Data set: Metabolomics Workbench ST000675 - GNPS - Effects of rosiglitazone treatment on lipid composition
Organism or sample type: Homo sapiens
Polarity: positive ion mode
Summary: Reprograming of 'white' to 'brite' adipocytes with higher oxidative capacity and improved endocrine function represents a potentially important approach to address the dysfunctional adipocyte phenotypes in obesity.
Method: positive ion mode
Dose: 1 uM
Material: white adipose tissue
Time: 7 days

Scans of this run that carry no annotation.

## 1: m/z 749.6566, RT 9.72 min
strong (>30%): 467.4140 493.4196 521.4512 549.4834 749.6550
medium (5-30%): 465.3879 467.3918 495.4363 523.4458 551.5071 562.5160 577.5078 577.5255
weak (<5%): 155.1455 211.2180 478.4258

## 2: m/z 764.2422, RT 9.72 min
strong (>30%): 465.3696 490.4601 491.3857 491.4019 519.4313 575.4877
medium (5-30%): 465.3970 491.3725

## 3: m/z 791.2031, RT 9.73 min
strong (>30%): 491.4091 493.4223 495.4360 517.4219 519.4341 521.4533 523.4708 545.4550 573.4864 575.5027 577.5216 603.5333
medium (5-30%): 263.2381 313.2698 493.5202 518.4246 520.4669 534.5314 545.4846 547.4722 549.4781 549.5049 551.5054 601.5165 756.6756 773.6589 773.7388 788.1765

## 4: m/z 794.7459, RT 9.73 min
strong (>30%): 494.4269 495.4332 496.4426 497.4453 520.4424 521.4470 522.4581 523.4610 548.4736 549.4772 551.4915 576.5043 577.5074
medium (5-30%): 493.4227 519.4390 547.4713 550.4898 575.5004 578.5186 579.5223 604.5369 605.5389 777.6829
weak (<5%): 263.2365 792.1652

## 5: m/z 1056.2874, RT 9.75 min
strong (>30%): 504.1100 579.1155 579.1298

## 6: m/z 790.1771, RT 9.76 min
strong (>30%): 490.4931 495.4439 545.4496 772.7446
medium (5-30%): 252.2668 492.5150 519.4223 547.4556

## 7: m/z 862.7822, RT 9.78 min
strong (>30%): 862.7753
medium (5-30%): 88.1141 551.5009 575.4994 577.5161 603.5316
weak (<5%): 549.4848 563.4686 589.4821 605.5504 845.7171 860.0089

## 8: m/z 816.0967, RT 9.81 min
strong (>30%): 250.2529 516.5103 518.5272 521.4433 575.4969 798.7828
medium (5-30%): 252.2715 547.4744 577.5045
weak (<5%): 571.4728

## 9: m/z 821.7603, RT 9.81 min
strong (>30%): 520.4415 521.4470 522.4539 523.4606 524.4651 547.4622 548.4680 549.4762 550.4774 575.4915 576.4971 577.5074 578.5093 603.5220 604.5255 804.7025
medium (5-30%): 519.4365 525.4781 526.4795 545.4550 546.4551 574.4894 602.5190 786.6932
weak (<5%): 551.4906 601.5139 605.5381 606.5443

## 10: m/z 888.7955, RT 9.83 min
strong (>30%): 577.5168 888.7867
medium (5-30%): 88.1140 575.5001 871.7324
weak (<5%): 589.4805 601.5186 603.5334 615.4947

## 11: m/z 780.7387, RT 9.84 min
strong (>30%): 481.4235 507.4380 509.4547 521.4543 535.4694 549.4832 563.5010
medium (5-30%): 493.4227 495.4381 523.4681 537.4863 577.5151 591.5295 763.6740
weak (<5%): 479.4063 565.5190 605.5500

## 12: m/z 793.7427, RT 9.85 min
strong (>30%): 494.4267 495.4390 496.4427 519.4396 520.4427 522.4576 547.4686 548.4732 575.5003 576.5047
medium (5-30%): 493.4236 521.4544 549.4855 550.4887 577.5163 578.5196 604.5356 776.6764
weak (<5%): 263.2361 492.4088 524.4736 603.5320
